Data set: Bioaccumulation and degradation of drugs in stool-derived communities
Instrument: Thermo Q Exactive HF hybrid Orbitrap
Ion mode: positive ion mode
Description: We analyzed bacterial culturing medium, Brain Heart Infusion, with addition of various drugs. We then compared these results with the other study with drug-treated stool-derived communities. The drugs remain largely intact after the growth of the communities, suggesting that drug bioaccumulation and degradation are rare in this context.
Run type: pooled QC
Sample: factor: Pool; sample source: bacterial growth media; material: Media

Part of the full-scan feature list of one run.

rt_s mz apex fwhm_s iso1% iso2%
177 265.2387 7.3e5 4 - -
177 432.2447 7.2e5 8 - -
177 170.0927 5.8e5 2 - -
177 158.0924 3.0e6 2 - -
177 257.1245 2.4e6 4 - -
177 457.2771 2.1e6 3 - -
177 336.1400 2.0e6 2 - -
177 675.3306 1.5e6 2 - -
177 675.2839 1.4e6 2 37 -
177 315.2028 1.1e6 3 - -
177 582.3018 9.7e5 3 - -
177 181.1566 7.9e5 2 - -
177 275.1791 6.4e5 3 - -
178 263.0874 1.7e6 3 - -
178 360.2242 1.4e6 4 - -
178 112.0872 1.3e6 2 - -
178 582.8031 1.2e6 1 - -
178 174.1350 1.1e6 2 - -
178 322.7081 1.1e6 3 - -
178 174.4715 7.5e5 2 - -
178 102.0916 7.4e5 3 - -
178 113.0712 7.3e5 3 - -
178 315.7127 6.9e5 2 - -
178 241.1295 6.7e5 2 - -
178 503.2820 5.0e5 6 - -
178 85.0765 5.0e5 2 - -
178 232.1655 4.9e5 2 - -
178 439.2381 4.7e5 2 - -
178 197.1012 4.5e5 2 - -
178 335.1560 4.3e5 4 - -
178 131.1293 4.0e5 2 - -
178 572.3404 3.7e5 3 - -
178 372.2243 2.5e6 3 - -
178 293.2182 2.1e6 2 - -
178 577.2462 1.8e6 3 - -
178 317.1931 1.7e6 3 - -
178 146.6138 1.1e6 2 - -
178 147.6142 1.1e6 2 - -
178 112.0759 9.6e5 2 - -
178 131.0835 8.5e5 2 - -
178 398.2400 5.2e5 4 - -
178 329.1934 5.0e5 4 - -
178 256.1532 3.8e5 2 - -
178 247.6580 3.1e6 4 - -
178 490.2145 2.8e6 2 34 -
178 396.2369 2.5e6 3 36 -
178 138.1366 2.3e6 2 - -
178 70.0657 1.4e6 4 - -
178 101.1076 1.1e6 2 - -
178 191.0663 1.1e6 2 - -
178 258.1870 8.3e5 4 - -
178 301.1870 7.2e5 2 - -
178 92.1313 7.1e5 2 - -
178 207.6267 6.9e5 4 - -
178 431.2612 5.4e5 4 - -
178 146.1289 5.3e5 2 - -
178 154.1568 4.0e5 2 - -
178 553.2921 3.9e5 3 - -
178 82.0656 3.7e5 2 - -
179 430.2411 3.2e6 2 20 -
179 257.2336 3.0e6 3 - -
179 494.3088 2.2e6 3 21 -
179 669.3514 1.2e6 2 60 -
179 313.1869 1.0e6 2 - -
179 390.2347 7.6e5 3 - -
179 517.2736 6.0e5 4 - -
179 475.2872 4.1e5 3 - -
179 289.1872 3.0e6 2 - -
179 213.0983 2.7e6 4 - -
179 391.2010 2.2e6 2 - -
179 533.2751 1.3e6 2 - -
179 231.6228 1.3e6 2 - -
179 493.1786 8.5e5 3 - -
179 219.1471 7.5e5 2 - -
179 439.5899 6.8e5 2 - -
179 99.0920 5.5e5 3 - -
179 213.1348 5.1e5 5 - -
179 425.2621 4.2e5 2 - -
179 358.2088 4.2e5 2 - -
180 321.1407 3.2e6 2 14 -
180 391.1461 1.9e6 2 - -
180 285.1196 1.5e6 3 - -
180 260.0530 1.1e6 2 - -
180 657.3283 1.0e6 3 62 -
180 347.2039 9.1e5 3 - -
180 447.2566 9.0e5 4 - -
180 558.3252 8.8e5 2 - -
180 477.7509 7.0e5 2 59 -
180 257.1791 6.9e5 3 - -
180 384.2063 6.5e5 2 - -
180 64.0327 5.4e5 3 - -
180 120.6074 4.1e5 3 - -
180 319.1977 2.3e6 3 19 -
180 522.7646 1.7e6 2 44 -
180 262.1035 1.7e6 3 - -
180 375.1989 1.5e6 2 - -
180 219.1340 1.4e6 3 - -
180 416.2259 1.3e6 2 - -
180 222.6558 1.3e6 5 - -
180 314.1462 1.1e6 2 - -
180 267.1565 8.5e5 2 - -
180 249.0718 7.4e5 2 - -
180 225.6449 6.9e5 2 - -
180 695.3423 6.7e5 2 - -
180 534.2527 6.6e5 2 - -
180 287.1484 5.7e5 2 - -
180 344.7217 4.9e5 2 - -
180 80.0499 4.8e5 7 - -
180 340.1978 4.6e5 2 - -
180 208.6527 3.7e6 3 16 -
180 347.1929 3.4e6 2 16 -
180 266.1788 2.9e6 2 20 -
180 251.1667 2.6e6 2 17 -
180 319.1615 1.9e6 3 - -
180 473.2723 1.6e6 2 - -
180 416.2981 1.5e6 4 17 -
180 194.6497 1.5e6 4 24 -
180 221.0769 1.2e6 2 - -
180 578.7963 1.1e6 2 70 -
180 489.2672 1.1e6 3 39 -
180 662.3182 1.0e6 2 112 -
180 523.7528 8.9e5 3 54 -
180 588.2929 6.6e5 1 - -
180 322.1545 6.5e5 3 - -
180 376.1465 6.2e5 3 - -
180 429.2459 5.9e5 3 - -
180 291.1741 5.4e5 2 - -
180 406.1573 5.2e5 2 - -
180 418.2296 5.2e5 3 - -
180 461.2725 4.9e5 2 - -
180 377.2150 4.6e5 2 - -
180 458.2369 4.4e5 2 - -
180 548.2936 4.2e5 2 - -
180 445.3137 4.2e5 4 - -
180 549.2467 4.1e5 2 - -
180 258.1746 4.0e5 2 - -
180 459.3292 3.8e5 3 - -
180 448.2401 3.7e5 3 - -
180 457.7751 3.6e5 4 - -
181 270.1198 2.9e6 2 13 -
181 333.1884 1.9e6 3 14 -
181 388.2920 1.7e6 4 27 -
181 318.1298 1.6e6 3 13 -
181 294.1482 1.3e6 3 - -
181 244.1716 8.3e5 3 - -
181 230.1683 7.6e5 3 - -
181 349.2077 5.8e5 2 - -
181 323.2004 4.7e5 2 - -
181 342.1409 3.7e5 3 - -
181 327.6823 5.0e6 3 26 -
181 649.8201 1.6e6 3 76 -
181 361.1832 1.5e6 3 - -
181 467.7411 1.5e6 2 44 -
181 346.2087 1.4e6 2 - -
181 338.5130 1.3e6 3 59 -
181 215.6480 1.2e6 3 - -
181 277.1507 1.2e6 2 - -
181 163.1078 9.9e5 2 - -
181 374.2150 6.8e5 3 - -
181 525.3151 6.2e5 2 - -
181 405.2099 6.1e5 2 - -
181 409.7350 5.6e5 3 37 -
181 287.2443 5.4e5 3 - -
181 418.2047 4.0e5 4 - -
182 507.2661 4.6e6 3 56 -
182 377.1305 3.6e6 2 17 -
182 387.7128 2.5e6 2 34 -
182 205.1184 1.3e6 3 - -
182 551.2313 1.2e6 2 - -
182 526.7729 1.1e6 2 44 -
182 377.2032 1.1e6 2 - -
182 360.1990 8.1e5 4 - -
182 473.3449 7.8e5 2 - -
182 654.3576 7.4e5 2 - -
182 244.1241 6.6e5 2 - -
182 237.1759 6.5e5 2 - -
182 279.6772 6.2e5 3 - -
182 287.1773 5.7e5 2 - -
182 287.6726 5.3e5 2 - -
182 349.2177 5.1e5 2 - -
182 226.0824 4.5e5 6 - -
182 321.2085 4.4e5 3 - -
182 369.7348 4.3e5 2 - -
182 315.6879 4.3e5 2 - -
182 459.2562 4.0e5 2 - -
182 803.3774 4.0e5 2 - -
182 294.6897 3.8e5 2 - -
182 434.2380 3.7e5 2 - -
182 397.2560 4.9e6 2 20 -
182 591.2941 4.5e6 2 59 -
182 199.1316 1.8e6 2 18 -
182 325.1477 1.5e6 2 33 -
182 201.6449 1.4e6 3 25 -
182 404.2271 1.2e6 2 37 -
182 271.1038 1.2e6 3 - -
182 402.2825 8.6e5 3 - -
182 414.2171 8.0e5 4 58 -
182 273.1737 7.3e5 3 28 -
182 213.2075 7.2e5 5 - -
182 363.1986 6.8e5 2 - -
182 489.1148 6.7e5 2 - -
182 618.3101 5.8e5 2 - -
182 307.2052 5.1e5 2 - -
182 325.1664 4.9e5 2 - -
182 298.6850 4.8e5 2 - -
182 433.2407 4.6e5 2 - -
182 258.6790 4.5e5 3 - -
182 390.2101 4.3e5 3 - -
182 287.6811 3.9e5 5 - -
182 262.1400 5.1e6 2 11 -
182 404.2141 3.9e6 2 17 -
182 290.1460 3.6e6 2 - -
182 289.1620 3.5e6 3 13 22
182 335.1927 1.4e6 2 17 -
182 295.1501 1.3e6 3 - -
182 374.2764 1.3e6 3 - -
182 380.2029 1.2e6 3 16 -
182 332.1931 1.1e6 3 - -
182 376.2193 8.7e5 5 - -
182 432.2203 8.1e5 2 - -
182 237.1635 8.0e5 4 26 -
182 252.1692 7.5e5 4 39 -
182 383.2402 7.2e5 3 27 -
182 272.6821 6.1e5 3 - -
182 319.1726 6.1e5 2 - -
182 391.1939 6.0e5 2 - -
182 366.2125 5.3e5 2 - -
182 233.1246 4.8e5 5 - -
182 292.1632 3.8e5 2 - -
182 294.6764 3.8e5 3 - -
183 259.1709 5.2e6 2 23 -
183 517.3348 2.7e6 2 28 -
183 518.2651 2.3e6 2 55 -
183 362.2034 2.2e6 2 - -
183 266.1661 1.4e6 3 25 -
183 363.1876 1.3e6 2 - -
183 187.6418 9.6e5 3 - -
183 252.1628 7.4e5 3 23 -
183 146.1652 5.7e5 2 - -
183 623.2156 5.4e5 2 - -
183 410.2136 5.4e5 3 - -
183 476.7109 4.8e5 2 48 -
183 309.6948 4.0e5 3 - -
183 719.3679 3.8e5 2 - -
183 390.1984 1.5e6 2 - -
183 238.1656 7.0e5 3 - -
183 391.1817 5.9e5 2 - -
183 551.1949 4.9e5 2 - -
183 265.6743 4.6e5 4 - -
183 250.1589 3.9e5 2 - -
184 349.1721 1.9e6 2 - -
184 173.1342 1.0e6 2 - -
184 377.1668 5.6e5 2 - -
184 401.8954 5.5e5 2 - -
184 518.2463 3.7e5 3 - -
184 401.2631 3.7e5 3 - -
184 587.8044 3.6e5 3 61 -
184 491.7883 1.6e6 3 45 -
184 259.6274 1.4e6 3 24 -
184 200.6371 6.2e5 3 - -
184 300.1975 5.2e5 3 - -
184 587.3100 3.9e5 3 - -
185 328.1944 6.3e5 3 52 -
185 178.0711 5.9e5 3 - -
185 192.0868 4.6e5 4 - -
185 373.1776 3.6e5 3 - -
185 301.6848 3.6e5 5 - -
185 316.1877 5.1e6 3 37 -
185 86.0969 2.6e6 3 - -
185 151.0354 1.1e6 3 11 14
185 420.7145 6.7e5 3 44 -
185 142.5896 6.4e5 3 - -
185 156.5927 5.6e5 2 - -
185 484.7805 3.9e5 3 45 -
185 475.7385 3.7e5 3 37 -
185 380.2172 6.8e5 3 53 -
185 187.6293 6.8e5 3 - -
185 173.6262 4.5e5 3 21 -
185 201.6324 4.3e5 3 23 -
185 261.0373 4.1e5 2 - -
186 352.1176 8.4e5 2 - -
186 202.6346 4.4e5 3 - -
186 374.2514 3.6e5 3 - -
186 303.2141 2.3e6 4 14 -
186 166.1138 1.6e6 3 11 -
186 152.1107 7.7e5 3 14 -
186 346.2452 6.8e5 3 11 -
186 216.6320 3.8e5 3 - -
187 275.2080 3.4e6 3 12 -
187 312.1780 5.4e5 5 - -
187 412.2306 4.4e5 4 16 -
187 376.2557 3.7e5 3 - -
187 266.6582 1.1e6 3 26 -
188 532.3093 5.1e5 2 22 -
188 357.6936 7.0e5 3 41 -
189 86.0968 3.2e6 13 - -
189 380.2350 4.1e5 3 59 -
190 426.2229 8.4e5 4 40 -
190 322.1750 3.9e5 6 - -
191 74.0969 1.4e6 3 - -
191 118.0654 2.1e6 3 - -
192 390.7044 1.0e6 5 46 -
192 116.0708 1.7e6 35 - -
193 118.0653 2.0e6 3 - -
193 81.0175 1.1e6 11 - -
194 90.0553 2.7e6 4 - -
195 146.1652 4.2e6 14 8 -
195 74.0969 1.7e6 4 - -
196 125.9864 1.0e6 13 - -
196 167.0129 7.8e5 14 - -
199 90.0553 2.3e6 4 - -
199 214.1018 4.5e5 14 - -
200 74.0969 1.8e6 5 - -
200 81.0175 1.5e6 23 - -
200 60.0450 1.6e6 10 - -
200 61.0402 1.0e6 12 - -
201 141.9587 2.0e6 33 4 -
201 159.9692 7.2e5 29 - -
201 214.0800 4.6e5 16 - -
201 118.0654 2.3e6 5 - -
201 74.0969 1.7e6 3 - -
201 114.0916 1.4e6 19 - -
201 95.0495 7.7e5 14 - -
201 60.0449 1.6e6 4 - -
202 90.0917 4.2e5 30 - -
203 242.9826 7.3e5 22 7 -
203 113.9639 5.9e5 30 - -
203 89.0601 5.9e5 36 - -
204 118.0653 2.3e6 3 - -
204 61.0402 1.2e6 4 - -
205 107.0706 1.1e6 29 - -
206 214.1018 3.6e5 7 - -
206 95.0495 5.6e5 11 - -
208 114.0916 1.5e6 11 - -
208 61.0402 1.2e6 4 - -
208 118.0654 2.5e6 5 - -
209 90.0553 2.6e6 9 - -
209 74.0969 1.5e6 2 - -
210 60.0450 1.6e6 2 - -
210 72.0813 1.4e6 5 - -
210 61.0402 1.2e6 3 - -
213 60.0450 1.8e6 5 - -
214 102.1280 8.9e5 27 - -
215 74.0969 1.7e6 9 - -
215 118.0654 2.3e6 4 - -
216 102.1280 9.1e5 2 - -
217 537.5356 4.2e5 9 34 11
218 60.0449 1.7e6 4 - -
220 118.0654 2.1e6 5 - -
220 60.0449 1.9e6 5 - -
220 61.0402 1.3e6 10 - -
220 102.1280 1.2e6 4 - -
222 61.0402 1.3e6 3 - -
225 102.1280 1.2e6 7 - -
